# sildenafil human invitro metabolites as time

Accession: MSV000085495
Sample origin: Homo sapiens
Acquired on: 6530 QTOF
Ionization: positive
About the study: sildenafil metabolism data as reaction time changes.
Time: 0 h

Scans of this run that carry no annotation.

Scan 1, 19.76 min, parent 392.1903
100.0449: 100 | 100.1015: 5 | 108.0425: 20 | 117.0568: 13 | 119.0369: 8 | 136.0658: 69 | 136.1484: 4 | 136.9317: 22 | 147.0375: 28 | 154.0834: 11 | 158.9894: 4 | 170.8675: 6 | 192.8528: 7 | 214.0583: 5 | 215.8544: 8 | 227.8850: 31 | 232.8645: 25 | 248.8776: 10 | 270.8150: 34 | 284.0416: 6 | 287.7925: 7 | 292.0392: 6 | 292.8433: 44 | 293.8227: 12 | 298.9234: 12 | 298.9713: 6 | 358.9904: 4 | 380.1396: 4

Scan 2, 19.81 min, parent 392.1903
100.0489: 100 | 100.9944: 31 | 101.0553: 11 | 106.9461: 39 | 125.0220: 26 | 133.0971: 12 | 135.1103: 29 | 136.0554: 79 | 139.0714: 41 | 139.1194: 13 | 146.0613: 7 | 147.9750: 28 | 148.0075: 11 | 214.8470: 32 | 214.9406: 24 | 222.9021: 30 | 230.0249: 10 | 232.8793: 9 | 237.8236: 19 | 243.0332: 45 | 270.1152: 9 | 274.8375: 13 | 294.1987: 24 | 294.8457: 25 | 296.8083: 20 | 308.7596: 26 | 310.0845: 6 | 349.9821: 34

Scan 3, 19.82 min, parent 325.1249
106.0920: 6 | 112.1212: 16 | 112.9380: 14 | 136.9167: 80 | 138.0907: 37 | 140.9562: 34 | 153.9212: 9 | 159.0194: 5 | 176.8774: 23 | 177.9236: 13 | 190.8728: 31 | 199.0621: 5 | 202.9004: 9 | 214.8607: 100 | 219.1130: 5 | 224.0746: 12 | 224.2182: 6 | 230.7541: 11 | 249.0859: 19 | 266.1929: 5 | 277.9321: 5

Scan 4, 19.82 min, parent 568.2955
100.0471: 100 | 112.0891: 18 | 132.1005: 36 | 133.0486: 39 | 133.0792: 19 | 139.1153: 33 | 141.0943: 6 | 215.1148: 7 | 223.0917: 23 | 251.0479: 28 | 269.1259: 7 | 273.9367: 7 | 287.1110: 10 | 297.1084: 6 | 340.8311: 20 | 351.0896: 57 | 360.8203: 6 | 362.1562: 15 | 363.0787: 14 | 374.7802: 10 | 375.7542: 11 | 384.1170: 12 | 385.0626: 26 | 396.4586: 15 | 482.7949: 6 | 539.6519: 7 | 543.2713: 9 | 553.2422: 10

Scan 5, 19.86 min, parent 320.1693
100.0468: 100 | 104.9898: 22 | 105.0727: 10 | 108.0854: 5 | 113.0297: 4 | 113.0554: 17 | 125.0639: 42 | 126.0671: 10 | 126.0938: 5 | 140.9119: 11 | 160.9141: 25 | 160.9429: 15 | 172.8546: 49 | 173.0072: 4 | 184.9193: 10 | 188.2043: 6 | 197.8551: 8 | 197.8909: 4 | 202.9036: 41 | 220.9194: 8 | 222.0821: 4 | 232.8616: 7 | 235.0789: 4 | 238.8391: 20 | 255.0533: 9 | 261.1250: 7 | 278.0641: 5 | 313.2072: 4

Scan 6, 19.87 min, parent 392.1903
100.0486: 100 | 105.0697: 23 | 109.1010: 7 | 118.9232: 62 | 125.0583: 28 | 136.0683: 14 | 136.9605: 59 | 147.0424: 34 | 170.8737: 26 | 175.0942: 22 | 190.9359: 32 | 214.8618: 6 | 220.9151: 40 | 223.8072: 6 | 225.8174: 24 | 232.0482: 6 | 232.1014: 16 | 232.8764: 29 | 241.1214: 26 | 270.8089: 32 | 271.8843: 11 | 271.9204: 6 | 294.0506: 8 | 302.3710: 8 | 317.8243: 7 | 332.8356: 9 | 347.4032: 7 | 362.0001: 8

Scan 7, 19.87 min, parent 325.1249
104.9424: 6 | 116.9649: 10 | 120.8918: 7 | 128.8676: 25 | 133.9123: 13 | 140.9216: 32 | 140.9743: 8 | 151.0442: 68 | 175.0018: 20 | 176.1213: 16 | 180.9099: 6 | 187.8681: 5 | 201.2325: 5 | 202.9020: 100 | 214.8642: 10 | 222.1049: 11 | 228.9104: 8 | 287.0163: 23 | 297.8687: 7

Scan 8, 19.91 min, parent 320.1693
100.0464: 100 | 100.9343: 6 | 101.0375: 14 | 122.0213: 4 | 125.0627: 7 | 126.9318: 3 | 130.8947: 6 | 137.0587: 10 | 144.9187: 26 | 152.8134: 7 | 152.9003: 14 | 158.8645: 43 | 159.0117: 4 | 161.9162: 8 | 168.8565: 9 | 171.0648: 14 | 173.1352: 4 | 190.8752: 9 | 201.9231: 12 | 201.9721: 3 | 202.8973: 9 | 220.9031: 18 | 222.8384: 10 | 222.8701: 3 | 262.8588: 11 | 278.7232: 4

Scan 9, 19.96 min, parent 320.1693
100.0479: 100 | 100.1194: 10 | 102.9733: 4 | 109.0654: 16 | 121.0186: 8 | 134.0621: 4 | 150.0947: 6 | 152.0323: 18 | 153.9359: 12 | 157.9088: 15 | 170.0981: 7 | 170.1798: 12 | 171.0607: 19 | 188.9029: 12 | 192.8482: 8 | 193.8149: 3 | 194.9465: 12 | 202.9018: 4 | 211.2278: 3 | 213.2152: 7 | 215.8569: 12 | 217.0891: 5 | 244.8845: 7 | 273.9367: 3 | 304.7349: 3

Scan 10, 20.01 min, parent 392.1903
100.0457: 100 | 101.0489: 24 | 107.0390: 25 | 117.0538: 22 | 123.0532: 8 | 131.0826: 26 | 136.0556: 12 | 137.0587: 36 | 150.0506: 6 | 156.8010: 9 | 156.8873: 22 | 156.9382: 6 | 160.9235: 9 | 164.9868: 24 | 173.0770: 18 | 208.0949: 9 | 229.1182: 38 | 232.8618: 20 | 242.8749: 6 | 264.1782: 13 | 274.8384: 29 | 275.8382: 18 | 276.8355: 14 | 286.7880: 23 | 288.8022: 10 | 294.8112: 25 | 316.9370: 14 | 324.2959: 7

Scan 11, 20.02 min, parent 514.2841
100.0456: 100 | 100.0853: 9 | 113.0882: 22 | 119.0484: 24 | 129.0943: 36 | 130.1015: 14 | 136.0576: 27 | 140.0572: 14 | 144.1272: 9 | 145.0965: 18 | 155.1033: 43 | 173.0767: 33 | 177.0780: 13 | 182.9026: 8 | 184.0059: 4 | 214.9239: 9 | 215.1248: 44 | 232.1403: 9 | 276.1302: 17 | 288.8174: 6 | 296.8224: 24 | 310.8511: 5 | 334.2784: 4 | 335.1602: 8 | 350.7709: 4 | 356.2372: 18 | 362.3000: 17 | 383.0159: 11

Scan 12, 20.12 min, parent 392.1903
100.0483: 100 | 100.8750: 5 | 125.0683: 4 | 131.0545: 13 | 136.0582: 40 | 136.1117: 5 | 136.1810: 8 | 137.0805: 15 | 140.9246: 5 | 169.9064: 8 | 182.8877: 4 | 187.0137: 14 | 192.9371: 28 | 195.0800: 7 | 205.0468: 8 | 205.0812: 4 | 234.8320: 14 | 234.8793: 3 | 240.8573: 26 | 254.0840: 7 | 274.8271: 15 | 279.8808: 4 | 301.8502: 10 | 306.8052: 10 | 325.8799: 5

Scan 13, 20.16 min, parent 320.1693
100.0465: 90 | 109.9672: 8 | 140.9038: 45 | 152.9009: 26 | 157.9750: 18 | 158.0006: 11 | 172.0343: 28 | 174.8580: 17 | 177.8636: 33 | 178.9205: 6 | 188.8591: 7 | 197.8474: 35 | 200.9235: 22 | 202.9120: 100 | 205.8225: 22 | 209.8741: 20 | 213.8791: 7 | 217.2525: 5 | 252.2962: 5 | 256.8813: 7 | 278.2885: 5 | 283.1754: 5

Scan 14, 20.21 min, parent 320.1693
100.0475: 100 | 101.0479: 28 | 110.9870: 4 | 113.9263: 4 | 120.0367: 4 | 120.9736: 7 | 128.9800: 4 | 136.0527: 24 | 160.0668: 6 | 168.1038: 4 | 168.9070: 6 | 174.8849: 10 | 181.0570: 4 | 183.9161: 6 | 187.2331: 5 | 192.0559: 3 | 192.8724: 18 | 195.1061: 4 | 202.9105: 19 | 203.0646: 4 | 214.8712: 3 | 217.0514: 22 | 245.2716: 4 | 248.8347: 4 | 302.0825: 3

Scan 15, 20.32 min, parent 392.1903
100.0485: 100 | 100.0949: 5 | 100.8500: 15 | 101.0552: 9 | 123.0796: 5 | 128.8983: 16 | 134.8897: 8 | 136.0561: 6 | 146.0195: 4 | 150.0538: 6 | 161.0242: 4 | 216.8500: 26 | 230.8701: 19 | 232.0167: 4 | 232.0747: 19 | 232.8658: 27 | 232.9087: 7 | 233.0831: 3 | 245.2879: 9 | 253.9790: 27 | 255.9743: 4 | 270.7051: 6 | 271.9568: 7 | 278.0355: 4 | 287.8082: 30 | 304.8074: 5 | 310.7994: 5 | 376.9044: 4

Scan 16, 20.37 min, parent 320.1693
100.0465: 100 | 101.0533: 4 | 111.0460: 7 | 120.9832: 10 | 123.0248: 14 | 125.0579: 8 | 128.8749: 15 | 128.9381: 22 | 136.9304: 21 | 140.9209: 11 | 144.9207: 7 | 144.9497: 6 | 145.0654: 10 | 180.8815: 11 | 198.8920: 5 | 202.9137: 20 | 214.0737: 7 | 220.9195: 6 | 244.8929: 6

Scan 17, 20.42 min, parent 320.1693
100.0472: 100 | 102.1413: 9 | 109.0574: 23 | 119.0349: 22 | 125.0569: 13 | 128.9527: 7 | 142.9384: 37 | 143.9005: 10 | 144.9101: 25 | 144.9388: 53 | 145.0740: 3 | 153.0649: 20 | 158.9453: 8 | 173.0298: 4 | 187.9544: 4 | 191.8322: 5 | 194.2038: 3 | 198.8930: 4 | 200.0578: 28 | 202.8941: 21 | 204.8753: 3 | 204.9083: 10 | 214.8531: 9 | 215.8803: 11 | 220.9161: 21 | 294.2047: 3

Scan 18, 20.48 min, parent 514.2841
100.0457: 100 | 101.0448: 35 | 101.0706: 61 | 107.9307: 6 | 117.0532: 29 | 120.0813: 38 | 124.9094: 5 | 143.0332: 7 | 149.0281: 10 | 157.0583: 11 | 200.1334: 29 | 214.0713: 76 | 215.1353: 18 | 225.9096: 39 | 249.1212: 9 | 259.1018: 40 | 287.8080: 40 | 308.7737: 16 | 308.8462: 6 | 314.8195: 33 | 317.2903: 9 | 363.9973: 12 | 371.4392: 10 | 384.7827: 32 | 385.0514: 13 | 395.6522: 7 | 425.9261: 10 | 468.6848: 8

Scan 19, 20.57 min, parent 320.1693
100.0499: 100 | 100.1000: 3 | 101.0445: 10 | 118.9154: 25 | 122.0545: 36 | 122.0901: 8 | 123.0351: 7 | 124.9773: 3 | 129.8997: 26 | 129.9353: 3 | 133.0649: 9 | 133.8955: 5 | 134.0605: 4 | 139.0879: 5 | 170.9018: 25 | 171.0639: 39 | 182.0663: 3 | 182.9029: 5 | 202.9098: 7 | 203.7741: 4 | 214.8622: 13 | 220.9101: 15 | 230.9566: 14 | 240.8619: 14 | 262.8945: 8 | 265.8026: 3 | 284.9989: 4

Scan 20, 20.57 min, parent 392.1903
100.0493: 100 | 111.0742: 23 | 111.1329: 7 | 122.0311: 14 | 143.0613: 22 | 144.8814: 7 | 145.9167: 24 | 150.0600: 12 | 151.0585: 28 | 172.9486: 5 | 175.0840: 30 | 190.9556: 7 | 192.9630: 17 | 195.8087: 9 | 204.0766: 31 | 215.8740: 10 | 216.8821: 11 | 217.0599: 15 | 227.8623: 28 | 228.8684: 7 | 232.8650: 10 | 238.8412: 50 | 256.8218: 7 | 258.8169: 9 | 278.8546: 34 | 305.8072: 10 | 310.8417: 19 | 387.3047: 5

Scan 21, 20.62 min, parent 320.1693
100.0462: 100 | 100.0943: 12 | 100.1178: 5 | 101.9915: 4 | 107.0446: 10 | 125.0542: 7 | 128.9498: 11 | 134.8954: 15 | 138.9638: 8 | 145.0677: 12 | 154.9566: 3 | 156.8928: 16 | 163.9796: 8 | 171.0772: 7 | 173.9518: 17 | 175.9137: 14 | 180.0894: 24 | 184.8940: 20 | 186.0292: 8 | 190.9080: 14 | 220.8634: 5 | 220.9129: 6 | 256.8162: 11 | 265.7317: 11

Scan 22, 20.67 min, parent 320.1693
100.0456: 100 | 109.0264: 7 | 125.0607: 7 | 142.9904: 30 | 143.1564: 4 | 146.9671: 28 | 150.8329: 26 | 150.8875: 4 | 161.8956: 20 | 172.0455: 6 | 197.0900: 27 | 199.8737: 24 | 202.9097: 35 | 202.9665: 6 | 209.9931: 5 | 211.0371: 3 | 213.0297: 10 | 214.8558: 18 | 215.8681: 11 | 219.1717: 4 | 224.0039: 4 | 232.0778: 4 | 269.3372: 3 | 274.8315: 11 | 293.7140: 3 | 310.0814: 5

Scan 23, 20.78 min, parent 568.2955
100.0460: 100 | 113.0619: 13 | 121.0463: 9 | 125.0673: 3 | 129.1032: 47 | 140.9801: 6 | 171.0611: 11 | 200.0379: 53 | 200.1000: 8 | 200.2103: 4 | 215.0979: 9 | 216.0892: 19 | 216.1319: 4 | 233.0844: 17 | 234.7774: 7 | 279.0037: 19 | 295.2465: 4 | 316.7961: 13 | 325.1798: 4 | 332.3745: 3 | 340.8941: 3 | 398.0131: 5 | 443.4980: 3 | 452.1352: 4 | 456.9809: 4 | 472.7547: 11 | 483.1787: 10 | 543.2447: 16

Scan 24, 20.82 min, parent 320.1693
100.0465: 100 | 101.0542: 15 | 101.0775: 6 | 111.0465: 14 | 112.9461: 23 | 125.0565: 10 | 125.0812: 8 | 126.9880: 6 | 129.9086: 12 | 129.9332: 9 | 144.9309: 15 | 147.0388: 4 | 155.0796: 18 | 181.0498: 5 | 189.1473: 9 | 201.0957: 10 | 206.1837: 5 | 212.0011: 4 | 215.8681: 10 | 220.9133: 11 | 229.0615: 4 | 251.1569: 24 | 276.2934: 4 | 276.8298: 19 | 285.2889: 4 | 287.6845: 27

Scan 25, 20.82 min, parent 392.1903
100.0484: 100 | 102.8840: 3 | 125.0569: 12 | 125.0863: 6 | 136.0549: 3 | 139.9083: 6 | 139.9427: 4 | 140.9226: 14 | 140.9644: 3 | 148.0792: 11 | 153.0529: 10 | 155.0385: 6 | 170.9964: 23 | 214.8549: 16 | 215.8669: 19 | 226.8745: 3 | 236.8689: 14 | 264.1251: 10 | 274.8375: 5 | 288.8711: 18 | 292.8478: 10 | 297.0301: 10

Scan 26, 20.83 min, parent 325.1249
107.0800: 46 | 124.0414: 8 | 133.9254: 12 | 135.1177: 21 | 140.0332: 6 | 144.9174: 10 | 144.9470: 8 | 155.8774: 25 | 159.0032: 18 | 163.8842: 5 | 166.0902: 5 | 171.8589: 29 | 172.8642: 14 | 173.2041: 15 | 192.8778: 39 | 202.9096: 100 | 204.9003: 38 | 214.8521: 33 | 227.8637: 29 | 250.9065: 36

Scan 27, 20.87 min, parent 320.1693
100.0471: 100 | 100.0993: 13 | 101.0511: 38 | 106.9447: 5 | 119.0872: 16 | 128.9429: 33 | 129.0888: 5 | 134.9110: 27 | 148.8371: 48 | 152.9439: 10 | 161.0191: 7 | 165.0669: 13 | 174.9484: 6 | 180.8878: 19 | 181.0012: 7 | 182.1075: 7 | 184.0274: 12 | 198.7933: 7 | 202.9046: 31 | 204.8616: 6 | 215.0645: 5 | 224.8701: 6 | 237.9928: 5 | 251.1700: 6 | 259.7107: 6 | 279.7375: 5 | 281.3528: 6 | 290.1900: 38

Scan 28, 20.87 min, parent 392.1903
100.0455: 100 | 108.0422: 16 | 156.8820: 13 | 196.9368: 13 | 212.9037: 6 | 216.8815: 4 | 222.8806: 6 | 227.8678: 6 | 228.8787: 9 | 232.7703: 3 | 232.8674: 40 | 239.1033: 5 | 242.8777: 7 | 271.1192: 4 | 274.8616: 4 | 275.8248: 6 | 275.8578: 4 | 276.8073: 4 | 282.8958: 7 | 292.8472: 15

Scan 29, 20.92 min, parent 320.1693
100.0476: 100 | 100.1259: 14 | 101.0469: 34 | 101.0847: 3 | 116.0934: 4 | 122.9960: 5 | 125.0576: 9 | 134.9085: 14 | 139.1321: 18 | 140.9468: 45 | 144.9189: 19 | 156.0015: 16 | 160.9144: 7 | 171.0799: 10 | 171.1120: 7 | 177.9113: 4 | 182.9190: 15 | 184.8188: 3 | 184.8996: 6 | 188.1153: 4 | 190.0123: 3 | 202.9106: 28 | 214.8612: 3 | 215.8669: 4 | 218.0950: 15 | 260.8235: 4 | 292.1712: 34 | 318.1422: 3

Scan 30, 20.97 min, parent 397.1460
110.9158: 7 | 119.0455: 28 | 124.0001: 6 | 127.0286: 6 | 136.0600: 100 | 139.0054: 79 | 139.0778: 12 | 152.0717: 8 | 164.9168: 29 | 165.0663: 5 | 167.9657: 5 | 183.0730: 7 | 183.1743: 6 | 192.8709: 28 | 192.9168: 8 | 220.8915: 7 | 227.0386: 8 | 254.8312: 22 | 255.3134: 5 | 259.9920: 6 | 270.8095: 7 | 292.8353: 35 | 295.7139: 6 | 312.0616: 17 | 314.6783: 6 | 342.9565: 5
